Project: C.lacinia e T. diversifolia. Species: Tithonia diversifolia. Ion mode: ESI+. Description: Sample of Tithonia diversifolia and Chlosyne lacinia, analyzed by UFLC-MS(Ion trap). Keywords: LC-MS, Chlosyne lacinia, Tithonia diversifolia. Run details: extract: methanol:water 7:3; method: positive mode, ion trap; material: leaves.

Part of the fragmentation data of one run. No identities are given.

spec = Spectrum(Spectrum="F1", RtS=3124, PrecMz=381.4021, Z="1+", m_z=[243.1611,215.1730,261.1902,181.1595,197.1930,199.1837,275.1846,201.1655,225.1951,173.2186,363.3243,187.1347,247.1950,203.1467,149.1396,233.1611,293.2018,159.2016,279.1739,169.1828,229.1629,171.2058], abundance=[100,82,72,39,38,28,27,25,24,19,17,16,13,12,12,12,11,10,10,9,9,9])

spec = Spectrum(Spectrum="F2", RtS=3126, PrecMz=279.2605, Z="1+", m_z=[219.1444,149.1079,205.1545,201.0611,173.1143,243.1174,197.0856,223.2108], abundance=[100,83,41,16,6,4,3,2])

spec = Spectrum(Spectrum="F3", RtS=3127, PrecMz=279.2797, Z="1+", m_z=[219.1105,149.1123,205.1187,201.1217,167.0500,243.2628,173.0541,238.0234,191.0855,203.2108,261.2737], abundance=[100,74,54,19,5,3,3,2,2,2,2])

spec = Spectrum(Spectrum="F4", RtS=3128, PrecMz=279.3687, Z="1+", m_z=[149.1078,219.1301,205.1212,201.0976,261.2848,223.2732,117.1484,238.0544], abundance=[100,78,42,18,6,4,3,2])

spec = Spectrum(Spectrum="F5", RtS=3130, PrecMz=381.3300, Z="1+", m_z=[243.1459,215.1936,261.1828,275.1797,197.1865,225.1902,181.1231,279.1386,187.1912,201.1336,161.2059,163.1693,199.1750,221.1157,233.2687,205.1770,293.2182,171.1749,173.1981,193.0983,247.1905,184.2050], abundance=[100,81,79,53,35,30,22,21,18,18,16,16,15,14,13,13,13,12,10,10,9,8])

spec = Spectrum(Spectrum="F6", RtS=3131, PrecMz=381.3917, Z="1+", m_z=[243.1423,261.1821,215.1800,225.2345,181.1661,275.1984,197.1758,199.1861,173.2225,179.1368,163.1613,184.1815,247.1540,293.1446,207.1433,171.1901,187.1678,161.1458,159.1917,201.1457,149.1200,233.1537], abundance=[100,80,76,46,31,30,26,19,19,16,15,15,14,13,12,11,10,10,9,9,9,9])

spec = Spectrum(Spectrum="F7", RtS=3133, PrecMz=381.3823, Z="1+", m_z=[243.1886,261.1957,215.1830,197.1782,201.1614,225.1645,275.2457,199.1491,169.1895,293.2275,181.1635,187.2197,173.1534,279.2017,179.1603,221.2679,205.1710,161.2036,257.1137,183.0592,156.2023,363.4060], abundance=[100,65,64,52,35,34,33,25,23,23,20,17,15,15,12,10,10,9,8,8,8,7])

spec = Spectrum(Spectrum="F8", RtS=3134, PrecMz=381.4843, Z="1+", m_z=[243.1792,215.2017,261.1585,197.1702,173.2059,275.1536,225.2175,181.2227,201.1743,279.2206,187.1386,169.2105,203.1750,199.1949,247.2641,184.1426,257.3010,179.0895,217.0917,165.1616,233.1484,331.0966], abundance=[100,91,66,49,38,37,29,28,21,20,18,18,11,11,10,9,9,8,7,6,6,6])

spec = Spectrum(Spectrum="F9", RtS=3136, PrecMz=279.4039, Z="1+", m_z=[219.1186,149.1271,205.1558,261.2073,187.1722,191.0562], abundance=[100,94,49,9,5,2])

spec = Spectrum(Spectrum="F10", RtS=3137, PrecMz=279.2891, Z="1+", m_z=[149.1287,205.1116,219.1164,201.1517,191.1519,223.1281,215.2421,173.1482,261.2128,264.2730,243.1295,237.9916], abundance=[100,57,56,8,7,6,5,4,3,3,3,2])

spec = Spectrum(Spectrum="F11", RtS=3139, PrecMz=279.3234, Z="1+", m_z=[219.1249,149.1275,205.1492,223.1765,261.2747,201.1126,215.2732,141.1482,125.1482,159.1481], abundance=[100,68,43,8,7,7,4,3,3,2])

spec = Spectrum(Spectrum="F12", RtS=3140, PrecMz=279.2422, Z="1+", m_z=[219.1578,149.1310,205.1253,201.1595,263.1467,261.1827,243.1794,236.1483,223.2104,166.9290,232.9926,123.1170,222.2103], abundance=[100,96,58,7,7,6,5,4,3,3,3,2,2])

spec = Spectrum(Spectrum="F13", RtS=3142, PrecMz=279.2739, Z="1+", m_z=[149.1096,219.1108,205.1369,201.1207,261.1707,258.8047,215.1168], abundance=[100,62,34,10,5,3,2])

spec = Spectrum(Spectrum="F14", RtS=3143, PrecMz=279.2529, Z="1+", m_z=[219.1392,149.0910,205.0896,201.1126,243.1795,261.2026,215.0544,274.2085], abundance=[100,93,52,9,6,6,5,2])

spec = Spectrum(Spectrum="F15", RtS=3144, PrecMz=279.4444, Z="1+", m_z=[219.1049,149.0963,205.1456,201.1153,203.2106,261.2369,173.0919,167.1410,251.0917], abundance=[100,78,43,19,5,5,3,3,2])

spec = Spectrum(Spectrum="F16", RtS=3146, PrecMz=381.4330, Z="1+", m_z=[243.1544,261.1982,215.1854,197.1871,225.1463,199.1791,275.2310,181.1794,187.1927,163.1977,247.2262,159.1962,173.1558,233.1696,161.1575,201.1415,279.1801,363.2578,207.1619,293.1299,189.1582,179.1266], abundance=[100,81,59,37,35,23,22,22,20,19,14,14,13,13,10,10,9,9,9,8,8,8])

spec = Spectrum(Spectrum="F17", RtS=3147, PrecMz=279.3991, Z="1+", m_z=[149.1108,219.1454,205.1447,201.1309,261.1805,243.1381,151.1404], abundance=[100,91,47,12,3,3,2])

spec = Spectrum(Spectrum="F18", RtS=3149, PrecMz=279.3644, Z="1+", m_z=[149.1187,219.1315,205.1300,201.0897,237.9890,217.2108,261.1169,187.1481,243.2106], abundance=[100,83,62,6,5,4,3,2,2])

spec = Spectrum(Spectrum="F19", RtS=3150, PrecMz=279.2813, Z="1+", m_z=[219.1232,149.1184,205.1205,201.1639,243.1174,215.1945,223.1690,261.1489,203.1478], abundance=[100,94,56,29,6,5,4,4,2])

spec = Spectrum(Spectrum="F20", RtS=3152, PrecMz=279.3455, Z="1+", m_z=[149.1093,219.0875,205.1286,219.2531,201.1269,220.2295,167.0820,202.2421,223.2106], abundance=[100,82,32,12,10,6,5,3,2])

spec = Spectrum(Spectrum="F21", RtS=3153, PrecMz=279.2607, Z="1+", m_z=[149.1183,219.1371,205.1024,201.1098,232.2107,243.1357,217.0552,167.1169,245.1482,261.2687,190.9289], abundance=[100,83,44,16,5,5,3,3,3,3,2])

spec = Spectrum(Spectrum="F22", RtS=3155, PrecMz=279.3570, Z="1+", m_z=[149.1036,219.0975,205.0900,201.0667,191.1404,223.2219,261.1986,260.3044,121.1607,255.9290], abundance=[100,74,60,14,11,7,5,3,3,2])

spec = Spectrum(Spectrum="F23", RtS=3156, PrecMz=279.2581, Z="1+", m_z=[149.0972,219.1335,205.0451,201.1953,166.9920,205.2249], abundance=[100,58,30,8,3,3])

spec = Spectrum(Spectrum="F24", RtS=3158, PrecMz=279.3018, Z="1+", m_z=[149.0806,219.1125,205.1165,201.1127,261.2056,255.8403,167.0545], abundance=[100,63,26,12,8,5,3])

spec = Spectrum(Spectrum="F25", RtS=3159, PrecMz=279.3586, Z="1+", m_z=[219.1117,149.1239,205.1177,201.1339,223.1532,247.2108,177.0859,233.1789,167.1481,261.1130,242.9920], abundance=[100,93,49,14,9,4,2,2,2,2,2])

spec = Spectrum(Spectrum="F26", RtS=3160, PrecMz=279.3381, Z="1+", m_z=[149.1297,219.1736,205.1323,204.8648,201.1142,243.1794,221.1798,223.1811,209.0541,261.1166,167.1473], abundance=[100,54,45,21,6,4,3,3,3,2,2])

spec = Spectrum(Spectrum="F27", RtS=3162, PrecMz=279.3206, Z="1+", m_z=[219.1700,149.1008,205.1043,201.0582,191.1572,261.0233,121.1342,161.1483], abundance=[100,84,35,7,5,2,2,2])

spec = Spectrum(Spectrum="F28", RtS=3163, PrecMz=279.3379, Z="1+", m_z=[149.0891,219.1571,205.2165,201.1377,223.1656,261.1744,237.8985], abundance=[100,84,29,25,15,6,4])

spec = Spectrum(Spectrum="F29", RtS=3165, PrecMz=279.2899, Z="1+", m_z=[149.0886,219.1545,205.1574,201.1251,261.2187,204.7712,173.0542,204.1170,215.1662,195.1795,262.0857,223.1175,203.1795], abundance=[100,58,41,14,6,6,6,5,4,3,3,3,2])

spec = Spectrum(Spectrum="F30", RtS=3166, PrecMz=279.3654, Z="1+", m_z=[149.1080,219.1184,205.1022,201.1199,223.1842,173.1248,261.1235,191.0233], abundance=[100,73,42,21,5,4,4,2])

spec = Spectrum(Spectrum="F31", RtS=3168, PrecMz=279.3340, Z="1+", m_z=[149.1310,219.1242,205.1151,201.1410,173.1483,223.1061,256.0240,191.0939], abundance=[100,89,31,12,3,3,2,2])

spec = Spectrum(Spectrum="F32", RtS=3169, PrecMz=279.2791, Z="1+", m_z=[149.0912,219.0902,205.1404,201.1193,223.1809,173.0544,221.2108,243.1171], abundance=[100,32,13,6,5,3,2,2])

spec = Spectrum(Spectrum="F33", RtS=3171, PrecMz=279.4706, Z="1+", m_z=[219.1337,149.1188,205.1455,201.1452,233.1978,215.0808,171.0234,261.1350,191.2054], abundance=[100,74,46,17,6,4,4,3,2])

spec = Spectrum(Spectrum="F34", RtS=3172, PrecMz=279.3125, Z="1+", m_z=[149.1231,219.1040,205.1164,201.1153,243.1844,223.1418,191.0852,251.1792,261.2733,217.2412,150.8060], abundance=[100,94,46,20,8,7,3,3,3,2,2])

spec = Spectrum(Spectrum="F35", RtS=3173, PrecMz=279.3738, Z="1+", m_z=[149.1150,219.1201,205.1603,201.1386,223.1935,191.1796,237.8671], abundance=[100,77,46,13,7,4,3])

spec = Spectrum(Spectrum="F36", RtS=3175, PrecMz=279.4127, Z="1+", m_z=[219.1214,149.1205,205.0509,201.0357,243.1793,261.3302,223.1363,206.0055], abundance=[100,78,57,12,7,4,4,3])

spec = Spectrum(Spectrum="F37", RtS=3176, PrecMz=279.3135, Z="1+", m_z=[219.1532,149.1238,205.1752,201.1308,261.3098,215.1901,243.2417], abundance=[100,88,63,14,5,5,3])

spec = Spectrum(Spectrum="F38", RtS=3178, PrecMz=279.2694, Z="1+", m_z=[219.1351,149.1321,205.1377,201.1112,167.1876], abundance=[100,72,34,9,3])

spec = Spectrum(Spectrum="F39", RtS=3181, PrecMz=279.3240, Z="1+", m_z=[149.1294,219.1464,205.1246,201.1030,261.1619,256.0230,173.1480,235.2104,168.9611], abundance=[100,85,40,9,7,4,2,2,2])

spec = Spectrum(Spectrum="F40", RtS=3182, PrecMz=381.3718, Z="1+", m_z=[243.1518,215.1745,261.1960,197.1812,275.1906,225.1667,181.2107,201.0931,187.2178,363.2205,199.1717,233.1268,293.1474,163.0706,221.1907,349.2585,183.1483,360.4295,179.1330,207.1247,129.1310,193.2116], abundance=[100,72,71,50,36,32,29,22,17,15,15,12,10,10,10,9,8,7,7,7,6,6])

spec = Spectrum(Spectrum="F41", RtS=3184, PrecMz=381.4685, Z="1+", m_z=[243.1999,261.1598,215.1820,225.1857,197.1715,187.1740,275.2177,279.1463,233.1990,181.1624,179.1886,293.2503,199.1779,149.1621,189.1380,201.2022,169.2112,155.0560,163.1945,205.1389,217.1536,184.0684], abundance=[100,79,76,60,48,31,22,19,19,18,18,17,17,15,14,13,8,8,7,7,7,6])

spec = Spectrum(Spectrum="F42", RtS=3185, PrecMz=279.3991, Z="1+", m_z=[149.1175,219.0961,205.1279,201.1102,261.2729,243.1732,237.9295], abundance=[100,96,65,8,3,3,2])

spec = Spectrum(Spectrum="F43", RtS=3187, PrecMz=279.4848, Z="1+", m_z=[219.1309,149.0991,205.0893,201.1244,261.1855,223.2082,191.0502,179.2115], abundance=[100,92,37,11,5,4,4,2])

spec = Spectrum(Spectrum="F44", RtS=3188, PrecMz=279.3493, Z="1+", m_z=[219.1391,149.1182,205.1264,201.1969,215.2595,204.0874,209.2420,250.8670,243.1179,233.2422,187.1480,159.0851,261.2734,242.3072], abundance=[100,74,41,19,5,3,3,3,3,3,3,3,3,2])

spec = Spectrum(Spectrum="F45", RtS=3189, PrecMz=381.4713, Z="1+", m_z=[243.1652,215.1875,261.1852,197.1917,275.2070,225.2023,181.1847,199.1968,163.1255,233.2163,169.1696,187.1887,201.1168,205.0879,293.2391,247.1657,279.1843,161.1178,349.1675,159.1640,229.1737,363.2827], abundance=[100,73,60,45,43,29,21,20,19,19,17,13,12,12,10,10,9,8,7,7,6,6])

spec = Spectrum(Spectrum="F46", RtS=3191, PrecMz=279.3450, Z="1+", m_z=[219.1286,149.0869,205.1159,167.1193,201.2301,177.1793,261.2656,191.1985,171.1791,223.2415], abundance=[100,93,48,10,9,6,6,3,3,2])

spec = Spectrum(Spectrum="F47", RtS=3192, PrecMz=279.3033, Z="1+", m_z=[149.1236,219.1192,205.1726,201.2192,261.1878,223.0660,195.1170,181.1483,252.0543,221.0858,238.0276], abundance=[100,94,39,16,3,3,3,3,3,2,2])

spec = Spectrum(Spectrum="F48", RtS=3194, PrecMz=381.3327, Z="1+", m_z=[243.1826,261.1910,215.1719,197.1880,225.1738,181.1425,275.1756,199.1186,279.2476,187.2029,169.1819,171.1454,219.2038,179.1922,233.2252,200.1227,137.1636,173.1987,163.1553,293.2030,183.0542,159.1556], abundance=[100,60,50,48,38,36,26,24,17,14,13,11,11,10,10,9,9,9,8,8,8,8])

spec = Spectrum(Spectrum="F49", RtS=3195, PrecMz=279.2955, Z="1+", m_z=[219.1296,149.1140,205.1384,201.1326,223.0677,243.1481,261.1397,215.1791,172.9607,187.2387], abundance=[100,64,41,15,7,5,3,2,2,2])

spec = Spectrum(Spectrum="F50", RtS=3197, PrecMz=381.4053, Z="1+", m_z=[243.1568,261.1543,215.1710,197.1824,181.1848,225.1797,275.1941,293.1981,201.1535,279.1190,169.1971,179.1767,233.2261,205.2069,171.1866,161.1350,217.1309,363.1828,189.1829,163.1525,173.1462,159.1199], abundance=[100,72,59,38,30,30,29,20,17,17,16,13,12,12,11,10,10,10,8,8,8,8])

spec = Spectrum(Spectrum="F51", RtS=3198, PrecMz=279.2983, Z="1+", m_z=[149.1073,219.1472,205.1264,201.0729,223.0874,191.1171,222.2419,261.2090,243.3045,197.2107], abundance=[100,62,58,22,12,11,10,9,5,2])

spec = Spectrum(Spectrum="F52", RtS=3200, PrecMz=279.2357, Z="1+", m_z=[149.1355,219.1202,205.1793,204.9304,201.1810,261.1887,256.8389,220.1481,167.1478,223.0917,191.1480], abundance=[100,75,33,21,16,4,3,3,2,2,2])

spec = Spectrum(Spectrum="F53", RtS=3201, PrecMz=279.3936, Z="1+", m_z=[219.1166,149.0902,205.1362,201.1782,223.1908,167.1425,125.1145,187.1804,261.1172,150.0543,203.1796,191.1572], abundance=[100,94,71,18,8,5,5,4,3,3,2,2])

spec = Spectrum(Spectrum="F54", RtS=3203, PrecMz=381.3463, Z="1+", m_z=[243.1750,261.1791,215.1574,197.1313,225.2150,181.1593,275.2509,169.1842,201.1754,173.1598,199.2069,293.2486,179.0982,231.1281,279.2061,175.1476,247.0790,247.2708,163.2009,187.1701,363.3482,233.2227], abundance=[100,79,51,26,23,22,19,16,15,13,11,11,10,8,8,8,8,7,7,7,6,6])

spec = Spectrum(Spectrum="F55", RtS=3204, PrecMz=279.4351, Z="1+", m_z=[219.1104,149.1388,205.1014,201.1223,173.1463,197.0857], abundance=[100,91,28,11,4,3])

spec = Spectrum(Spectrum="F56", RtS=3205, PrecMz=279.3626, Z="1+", m_z=[149.1366,219.1114,205.1555,201.1705,243.2265,235.1171,223.1121,191.1200,217.0853], abundance=[100,97,48,15,10,5,5,3,2])

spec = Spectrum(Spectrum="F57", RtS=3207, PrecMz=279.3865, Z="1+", m_z=[149.1479,219.1410,205.1394,201.1190,191.1036,203.1481,167.0541,197.1798,261.1793,173.0548], abundance=[100,77,61,19,6,4,4,3,3,2])

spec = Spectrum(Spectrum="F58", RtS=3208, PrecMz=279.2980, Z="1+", m_z=[149.1257,219.1613,205.0879,201.0895,276.3358,238.0856,215.1901,223.1463,243.1708,233.2422], abundance=[100,62,21,13,4,3,2,2,2,2])

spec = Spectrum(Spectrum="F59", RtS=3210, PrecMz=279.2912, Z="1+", m_z=[219.1344,149.1092,205.1539,201.1196,167.1142,243.2437,261.1817,223.2381,207.0233,145.1795,217.1794,238.2107], abundance=[100,79,31,14,6,5,3,3,3,3,3,3])

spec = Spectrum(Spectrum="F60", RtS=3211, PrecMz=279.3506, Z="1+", m_z=[149.1210,219.1129,205.0771,201.1153,261.1379,243.2680,215.1168,169.1795], abundance=[100,41,35,7,7,4,4,2])

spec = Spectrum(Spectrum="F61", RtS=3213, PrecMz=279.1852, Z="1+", m_z=[149.1250,219.1154,205.1381,222.9922,201.2594,261.1171,214.0231,203.1170,181.2105,251.8358,264.1205,190.9939,251.1790], abundance=[100,78,44,9,7,6,5,4,3,3,3,3,3])

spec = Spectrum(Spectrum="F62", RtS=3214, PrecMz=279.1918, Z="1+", m_z=[149.1154,219.1007,205.1243,201.1023,243.2832,260.2734,195.0856,161.1485,215.2112], abundance=[100,71,36,16,7,4,4,2,2])

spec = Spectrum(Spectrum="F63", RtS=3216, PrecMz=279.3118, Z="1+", m_z=[149.1193,219.1102,205.0830,201.0710,261.1170,217.2734,219.7734,225.2422], abundance=[100,69,46,17,6,4,3,3])
